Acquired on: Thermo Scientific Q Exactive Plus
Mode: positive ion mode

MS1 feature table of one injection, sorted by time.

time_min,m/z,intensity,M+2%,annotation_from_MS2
1.27,187.1075,8.0e6,-,
1.27,274.0918,6.2e6,-,C11H16NO7+
1.27,217.1182,5.9e6,-,H-thr-pro-oh; C9H16N2O4 [M+H]+
1.27,227.1025,4.2e6,-,
1.30,130.0497,5.0e6,-,
1.31,190.0707,7.5e6,-,N-acetyl-dl-glutamic acid; C7H11NO5 [M+H]+
1.35,182.0809,1.3e8,-,
1.35,165.0545,2.4e7,-,
1.35,136.0755,2.1e7,-,
1.35,123.0438,8.0e6,-,
1.35,119.0490,4.4e6,-,
1.35,147.0439,3.9e6,-,
1.38,159.1490,3.9e7,-,C3:0 Cadaverine; C8H18N2O [M+H]+
1.38,120.0806,5.2e6,-,
1.39,166.0861,9.7e6,-,C9H12NO2+
1.44,86.0964,9.1e7,-,C5H12N+
1.46,132.1016,2.9e8,-,
1.47,87.0997,6.6e6,-,
1.48,86.0964,1.1e8,-,
1.49,86.0602,2.0e7,-,
1.49,175.1075,6.1e6,1,
1.49,121.0646,4.5e6,-,
1.53,86.0601,2.6e7,-,
1.56,86.0601,2.8e7,-,
1.57,247.1285,8.9e6,-,
1.57,229.1182,4.1e6,2,
1.59,86.0964,7.2e7,-,
1.61,132.1016,3.3e8,-,
1.61,86.0964,7.5e7,-,
1.61,133.1050,2.1e7,1,
1.70,137.0457,4.0e6,-,
1.82,88.0757,8.3e6,-,
1.82,151.0964,4.0e6,-,
2.00,88.0757,4.6e7,-,
2.07,88.0757,6.1e7,-,
2.11,100.0756,3.8e6,-,
2.24,100.0756,8.8e6,-,
2.27,100.0755,2.2e7,-,
2.27,384.1219,1.5e7,4,C16H22N3O6S+
2.39,100.0755,1.1e8,-,
2.39,120.0806,1.4e7,-,
2.50,120.0806,3.2e7,-,
2.54,120.0806,3.9e7,-,
2.57,101.0789,1.2e7,-,
2.60,100.0755,2.4e8,-,
2.60,199.1438,4.4e6,-,C10H19N2O2+
2.62,101.0789,1.3e7,-,
2.62,103.0541,4.0e6,-,
2.67,103.0541,6.2e6,-,
2.69,166.0861,1.7e8,-,C9H12NO2+
2.69,120.0806,9.0e7,-,
2.92,100.0756,9.1e6,-,
3.15,100.0756,5.1e6,-,
3.19,114.0913,8.0e6,-,
3.24,114.0913,8.1e6,-,
3.35,261.1443,4.9e6,1,C11H21N2O5+
3.39,195.1225,1.1e7,1,
3.39,240.1804,9.3e6,1,C10H26NO5+
3.41,220.1179,7.2e6,1,pantothenic acid; C9H17NO5 [M+H]+
3.72,114.0913,1.3e7,-,
3.84,114.0913,1.5e7,-,
4.06,187.1440,8.5e6,-,
4.11,114.0913,2.0e7,-,
4.22,340.1324,6.6e6,4,C15H22N3O4S+
4.33,298.1859,4.0e6,2,C12H28NO7+
4.47,239.1488,4.2e7,1,C10H23O6+
4.47,284.2066,2.2e7,2,
4.47,256.1753,1.3e7,1,C10H22O6 [M+NH4]+
4.51,205.0971,7.2e7,-,
4.51,188.0705,4.6e7,-,
4.54,114.0913,2.8e7,-,
4.54,298.1860,5.5e6,2,C12H28NO7+
4.56,229.1548,1.2e7,1,
4.79,114.0913,3.3e7,-,
4.79,277.1296,4.2e6,-,C13H17N4O3+
4.84,114.0913,3.5e7,-,
4.94,314.1808,4.7e6,2,
5.03,300.2015,4.6e7,2,C12H26O7 [M+NH4]+
5.03,283.1749,2.7e7,1,
5.05,328.2327,2.1e7,2,
5.07,144.0807,1.1e7,-,C10H10N+
5.13,314.1807,5.8e6,2,
5.13,342.2121,4.0e6,-,C14H32NO8+
5.16,300.1011,6.2e6,4,C12H18N3O4S+
5.23,114.0913,4.8e7,-,
5.37,130.1590,9.9e6,-,
5.49,344.2278,6.1e7,2,
5.49,327.2012,1.7e7,2,C14H30O8 [M+H]+
5.49,372.2590,9.0e6,3,
5.59,474.2594,1.8e7,4,
5.59,358.2070,7.4e6,-,
5.59,270.1496,5.3e6,1,
5.62,114.0913,2.3e7,-,
5.69,231.1129,5.4e6,-,Tetrahydroharman-3-carboxylic acid; C13H14N2O2 [M+H]+
5.81,291.1451,4.3e6,1,
5.84,402.2331,6.9e6,3,
5.86,114.0913,1.9e7,-,
5.87,388.2537,5.7e7,3,C16H34O9 [M+NH4]+
5.87,371.2273,1.2e7,2,
5.87,416.2849,7.9e6,3,
6.04,366.1119,9.6e6,4,
6.13,342.1699,6.5e6,2,
6.19,446.2593,6.5e6,-,
6.20,432.2799,5.6e7,4,
6.20,415.2534,1.0e7,4,
6.20,328.1964,6.6e6,2,
6.20,460.3111,6.4e6,4,
6.49,476.3059,4.9e7,4,
6.49,459.2794,1.0e7,4,
6.49,490.2851,5.8e6,5,
6.49,504.3371,4.2e6,4,
6.58,114.0913,1.5e7,-,
6.60,372.2226,4.0e6,-,
6.76,520.3321,4.7e7,5,
6.76,503.3057,8.5e6,4,
6.76,534.3113,5.8e6,5,
6.76,548.3632,4.4e6,6,
6.96,416.2488,3.8e6,3,
7.01,564.3585,3.3e7,6,dodecaethylene glycol; C24H50O13 [M+NH4]+
7.01,547.3317,6.2e6,6,
7.01,578.3378,5.1e6,6,
7.07,114.0913,1.3e7,-,
7.22,608.3844,3.3e7,7,HO-PEG13-OH; C26H54O14 [M+NH4]+
7.22,296.1829,7.3e6,-,
7.22,591.3580,5.1e6,7,
7.22,304.6961,4.7e6,-,
7.25,622.3639,4.2e6,7,
7.29,291.0974,4.0e6,2,
7.42,335.2224,2.3e7,-,
7.42,652.4105,2.3e7,8,C28H62NO15+
7.42,326.7092,1.7e7,-,
7.42,318.1960,1.4e7,-,
7.46,206.0811,1.0e7,-,Indolelactic acid; C11H11NO3 [M+H]+
7.57,114.0912,1.2e7,-,
7.62,357.2354,3.5e7,-,
7.62,348.7223,2.3e7,-,
7.62,340.2091,1.7e7,-,
7.62,696.4365,1.4e7,8,
7.68,114.0913,1.2e7,-,
7.74,364.2251,4.6e6,-,
7.79,379.2485,4.1e7,-,
7.79,370.7354,2.5e7,-,
7.79,362.2221,1.7e7,-,
7.79,740.4628,8.4e6,11,
7.88,386.2381,6.4e6,-,
7.96,401.2615,5.0e7,-,
7.96,392.7483,2.5e7,-,
7.96,384.2351,1.4e7,-,
7.96,784.4890,7.5e6,11,
8.01,114.0912,1.1e7,-,
8.06,408.2512,6.8e6,-,
8.06,360.1650,4.5e6,3,
8.11,423.2743,4.8e7,-,
8.11,414.7612,2.7e7,-,
8.11,406.2480,1.6e7,-,
8.11,828.5146,4.4e6,12,
8.19,114.0912,1.1e7,-,
8.20,430.2643,6.8e6,-,
8.26,445.2876,4.5e7,-,
8.26,436.7744,2.6e7,-,
8.26,428.2612,1.6e7,-,
8.38,452.2773,7.6e6,-,
8.38,404.1911,6.8e6,3,
8.40,467.3005,4.7e7,-,
8.40,458.7873,2.3e7,-,
8.40,450.2742,1.2e7,-,
8.52,474.2904,6.7e6,-,
8.52,98.9841,4.6e6,-,
8.53,489.3136,4.4e7,-,
8.53,480.8005,2.1e7,-,
8.53,472.2873,1.2e7,-,
8.58,183.0779,9.3e7,1,
8.58,155.0466,1.2e7,1,
8.58,127.0153,4.1e6,-,
8.64,114.0912,1.1e7,-,
8.64,448.2173,9.3e6,4,
8.64,496.3033,6.8e6,-,
8.65,511.3267,4.0e7,-,
8.65,502.8135,1.9e7,-,
8.65,494.3004,1.1e7,-,
8.70,114.0912,1.1e7,-,
8.75,319.1651,5.8e6,2,
8.76,518.3164,6.3e6,-,
8.77,533.3397,3.7e7,-,
8.77,524.8266,1.8e7,-,
8.77,516.3134,1.1e7,-,
8.87,492.2433,9.2e6,5,
8.88,555.3531,3.3e7,-,
8.88,546.8396,1.7e7,-,
8.88,538.3265,1.1e7,-,
8.88,540.3293,6.0e6,-,
8.89,114.0912,1.0e7,-,
8.99,577.3661,2.9e7,-,
8.99,568.8530,1.4e7,-,
8.99,560.3398,8.0e6,-,
8.99,562.3428,5.4e6,-,
9.03,319.1652,6.6e6,2,
9.07,536.2695,8.4e6,5,
9.08,582.3527,5.6e6,-,
9.09,599.3790,2.2e7,-,
9.09,590.8659,9.3e6,-,
9.09,584.3557,4.8e6,-,
9.09,405.5975,4.6e6,-,
9.17,255.0650,1.4e7,1,
9.19,621.3923,1.7e7,-,
9.19,420.2729,1.0e7,-,
9.19,612.8790,7.9e6,-,
9.19,408.9220,5.0e6,-,
9.19,604.3658,4.8e6,-,
9.19,414.5974,4.7e6,-,
9.19,606.3687,4.4e6,-,
9.24,580.2955,7.3e6,7,
9.28,434.9483,1.7e7,-,
9.28,643.4051,1.1e7,-,
9.28,267.1378,1.0e7,2,
9.28,423.5973,6.7e6,-,
9.28,429.2728,6.1e6,-,
9.28,285.1484,5.9e6,2,
9.28,634.8920,5.3e6,-,
9.28,417.9218,4.3e6,-,
9.36,449.6236,1.7e7,-,
9.36,438.2727,8.2e6,-,
9.36,665.4181,8.2e6,-,
9.36,443.9481,7.7e6,-,
9.36,432.5972,6.1e6,-,
9.36,656.9049,4.2e6,-,
9.40,624.3218,7.4e6,8,
9.46,464.2987,2.1e7,-,
9.46,452.9478,9.2e6,-,
9.46,458.6233,8.8e6,-,
9.46,687.4309,6.8e6,-,
9.46,447.2724,6.3e6,-,
9.47,114.0912,1.0e7,-,
9.47,454.2833,4.2e6,-,
9.48,591.3165,2.0e8,8,
9.53,478.9743,1.9e7,-,
9.53,467.6234,9.6e6,-,
9.53,473.2988,8.8e6,-,
9.53,461.9479,6.7e6,-,
9.53,709.4441,4.3e6,-,
9.55,668.3477,6.3e6,8,
9.55,468.9588,4.2e6,-,
9.60,493.6494,1.5e7,-,
9.60,482.2985,7.9e6,-,
9.61,487.9739,7.5e6,-,
9.61,476.6231,6.0e6,-,
9.66,114.0912,1.0e7,-,
9.68,508.3250,1.7e7,-,
9.68,496.9741,8.2e6,-,
9.68,502.6496,7.7e6,-,
9.68,491.2987,6.1e6,-,
9.68,712.3739,4.8e6,9,C32H58NO16+
9.70,498.3094,3.9e6,-,
9.75,511.6493,7.8e6,-,
9.75,517.3247,7.4e6,-,
9.76,523.0002,1.6e7,-,
9.76,505.9739,5.5e6,-,
9.78,512.9846,4.0e6,-,
9.80,756.3997,4.3e6,11,
9.83,537.6754,1.6e7,-,
9.83,526.3246,8.0e6,-,
9.83,531.9999,7.6e6,-,
9.83,254.1384,6.9e6,-,
9.83,520.6491,5.8e6,-,
9.86,527.6600,4.1e6,-,
9.90,552.3508,1.6e7,-,
9.90,546.6753,6.2e6,-,
9.90,540.9999,6.1e6,-,
9.90,535.3245,4.5e6,-,
9.92,800.4257,4.1e6,13,
9.95,567.0263,1.4e7,-,
9.95,555.6754,6.8e6,-,
9.95,549.9996,4.8e6,-,
9.96,561.3508,6.6e6,-,
9.99,407.2787,4.8e6,4,
10.02,581.7017,1.4e7,-,
10.02,576.0263,6.9e6,-,
10.02,570.3508,6.3e6,-,
10.02,564.6754,4.4e6,-,
10.08,596.3768,1.2e7,-,
10.08,114.0912,9.6e6,-,
10.08,590.7015,5.3e6,-,
10.08,585.0261,4.9e6,-,
10.08,579.3506,3.9e6,-,
10.11,586.3616,4.0e6,-,
10.14,373.2734,5.6e7,4,
10.14,355.2628,1.6e7,3,C24H35O2+
10.14,391.2837,1.3e7,4,C24H39O4+
10.14,611.0525,1.1e7,-,
10.14,453.2563,7.3e6,-,
10.14,599.7016,4.5e6,-,
10.14,463.0488,4.2e6,-,
10.14,605.3771,4.1e6,-,
10.14,462.7980,4.1e6,-,
10.19,625.7278,6.9e6,-,
10.19,473.8045,6.1e6,-,
10.19,474.0553,5.8e6,-,
10.23,475.2691,8.3e6,-,
10.24,484.8109,7.0e6,-,
10.24,485.0617,6.5e6,-,
10.24,640.4031,4.9e6,-,
10.29,495.8175,6.8e6,-,
10.29,496.0683,6.3e6,-,
10.32,497.2823,8.1e6,-,
10.35,506.8240,7.8e6,-,
10.35,507.0748,7.6e6,-,
10.40,518.0811,8.4e6,-,
10.40,517.8303,7.7e6,-,
10.40,519.2950,7.5e6,-,
10.45,529.0877,7.4e6,-,
10.45,528.8369,7.2e6,-,
10.49,540.0943,8.2e6,-,
10.49,539.8435,8.0e6,-,
10.49,541.3083,7.1e6,-,
10.55,551.1006,7.9e6,-,
10.55,550.8498,7.7e6,-,
10.56,563.3213,7.3e6,-,
10.59,407.2785,2.3e7,4,
10.59,562.1072,8.2e6,-,
10.59,561.8565,7.7e6,-,
10.63,139.1114,1.7e7,-,Isophorone; C9H14O [M+H]+
10.63,114.0912,9.4e6,-,
10.63,573.1139,7.4e6,-,
10.63,572.8631,6.6e6,-,
10.64,585.3344,6.8e6,-,
10.65,271.0598,9.4e6,1,
10.67,139.1115,2.7e7,-,
10.67,584.1204,8.1e6,-,
10.67,583.8696,6.5e6,-,
10.71,595.1268,6.7e6,-,
10.71,594.8760,5.7e6,-,
10.71,607.3473,5.4e6,-,
10.75,606.1332,5.4e6,-,
10.75,605.8823,4.8e6,-,
10.77,629.3603,4.5e6,-,
10.79,617.1400,4.3e6,-,
10.84,651.3738,4.1e6,-,
10.85,114.0912,8.9e6,-,
10.96,246.2425,1.4e7,-,C14H32NO2+
10.96,541.3448,3.9e6,-,
11.06,567.7606,3.8e6,-,
11.08,576.5658,5.4e6,-,
11.08,576.7664,4.4e6,-,
11.10,589.3009,6.4e6,6,
11.10,585.3710,5.3e6,-,
11.11,373.2731,2.8e8,4,
11.11,817.5804,2.0e8,17,C48H81O10+
11.11,355.2626,1.9e8,4,
11.11,391.2836,7.9e7,4,C24H39O4+
11.11,799.5702,1.4e7,16,C48H79O9+
11.11,90.8410,9.7e6,-,
11.11,834.6076,7.8e6,16,C48H84NO10+
11.11,90.9525,4.8e6,-,
11.11,585.5715,4.3e6,-,
11.11,839.5626,4.2e6,21,C48H80NaO10+
11.11,468.3311,4.1e6,-,C26H46NO6+
11.12,426.3206,4.0e7,5,
11.12,594.3769,5.6e6,-,
11.12,594.1765,4.6e6,-,
11.12,424.3050,4.2e6,-,
11.15,602.9815,5.0e6,-,
11.15,528.3125,4.4e6,-,
11.17,542.9878,4.7e6,-,
11.19,114.0912,9.3e6,-,
11.20,407.2786,9.6e6,-,
11.21,557.6635,3.8e6,-,
11.29,389.2682,1.2e7,-,C24H37O4+
11.29,259.0964,5.0e6,-,C15H15O4+
11.36,538.3369,7.6e6,-,C29H48NO8+
11.41,447.1283,9.7e6,-,
11.41,464.1549,8.0e6,-,
11.41,429.1178,7.8e6,-,C22H21O9+
11.63,345.0605,1.1e7,-,C17H13O8+
11.64,373.2736,6.7e7,4,
11.64,355.2630,1.4e7,3,
11.64,391.2840,1.3e7,4,C24H39O4+
11.64,817.5811,1.2e7,-,C48H81O10+
11.64,426.3211,1.1e7,4,cholic acid; C24H40O5 [M+NH4]+
11.76,114.0912,6.7e6,-,
11.77,816.3636,4.1e6,-,
11.78,389.2681,7.0e7,3,
11.78,353.2472,5.1e7,3,C24H33O2+
11.78,424.3051,4.0e7,4,
11.78,830.5761,2.5e7,17,
11.78,371.2577,2.2e7,3,
11.78,813.5496,1.9e7,17,C48H77O10+
11.78,335.2365,5.7e6,-,C24H31O+
11.78,835.5315,5.4e6,17,C48H76NaO10+
11.81,407.2788,6.3e7,4,
11.89,318.3003,4.3e6,-,
11.90,228.1958,8.6e6,-,C13H26NO2+
11.96,357.2783,1.5e7,-,
11.97,98.5119,1.4e7,-,
11.98,274.2736,2.0e9,1,
11.98,158.1537,8.1e6,-,C9H20NO+
11.99,373.2731,1.4e7,-,
11.99,110.0199,1.3e7,-,
11.99,409.2939,4.9e6,-,
11.99,391.2836,4.4e6,-,
12.02,230.2475,2.1e8,1,
